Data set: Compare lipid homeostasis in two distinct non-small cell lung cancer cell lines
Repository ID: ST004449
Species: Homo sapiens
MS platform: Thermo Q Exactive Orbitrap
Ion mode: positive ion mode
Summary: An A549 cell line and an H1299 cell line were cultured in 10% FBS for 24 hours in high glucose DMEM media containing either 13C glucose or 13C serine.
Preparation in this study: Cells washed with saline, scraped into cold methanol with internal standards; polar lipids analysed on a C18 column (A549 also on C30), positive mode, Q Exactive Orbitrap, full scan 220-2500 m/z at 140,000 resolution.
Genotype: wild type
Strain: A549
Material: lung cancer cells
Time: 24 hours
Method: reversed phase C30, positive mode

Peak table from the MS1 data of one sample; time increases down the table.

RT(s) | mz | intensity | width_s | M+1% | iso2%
114 | 470.3329 | 2.4e5 | 13 | - | -
114 | 704.5163 | 1.9e5 | 14 | - | -
115 | 293.1088 | 7.2e5 | 10 | 21 | -
115 | 442.3373 | 5.6e5 | 15 | 26 | -
115 | 407.3015 | 4.7e5 | 12 | 22 | -
115 | 269.1719 | 4.0e5 | 15 | - | -
115 | 273.2534 | 3.3e5 | 13 | - | -
115 | 435.3330 | 3.2e5 | 10 | - | -
115 | 340.2692 | 3.2e5 | 10 | - | -
115 | 449.3484 | 3.0e5 | 12 | - | -
115 | 392.2641 | 2.4e5 | 25 | - | -
115 | 254.2113 | 2.1e5 | 12 | - | -
115 | 352.1822 | 1.9e5 | 8 | - | -
116 | 398.3111 | 4.3e5 | 14 | - | -
116 | 500.3792 | 4.1e5 | 16 | 27 | -
116 | 389.1774 | 3.4e5 | 10 | 27 | -
116 | 255.2430 | 3.3e5 | 28 | - | -
116 | 376.2179 | 2.3e5 | 9 | - | -
116 | 270.2427 | 2.0e5 | 13 | - | -
116 | 473.1222 | 1.9e5 | 7 | - | -
117 | 305.3031 | 7.5e5 | 20 | 12 | -
117 | 354.2848 | 5.3e5 | 20 | - | -
117 | 300.2168 | 2.1e5 | 11 | - | -
118 | 412.3268 | 2.6e5 | 17 | - | -
118 | 382.3160 | 2.0e5 | 15 | - | -
119 | 332.1489 | 4.7e5 | 12 | 19 | -
119 | 453.3686 | 3.2e5 | 22 | - | -
119 | 602.4490 | 2.8e5 | 15 | - | -
120 | 327.2138 | 3.1e5 | 13 | - | -
120 | 298.3467 | 1.9e5 | 22 | - | -
120 | 514.3951 | 2.0e5 | 18 | - | -
120 | 353.0783 | 1.9e5 | 10 | - | -
121 | 550.2695 | 4.5e5 | 16 | 33 | -
122 | 456.3528 | 3.1e5 | 16 | 27 | -
122 | 517.2562 | 2.3e5 | 22 | 43 | -
122 | 210.1965 | 2.8e5 | 28 | - | -
123 | 540.3322 | 6.1e5 | 26 | 35 | -
123 | 283.1875 | 4.7e5 | 15 | - | -
123 | 431.2977 | 3.7e5 | 12 | - | -
123 | 558.4215 | 2.8e5 | 17 | - | -
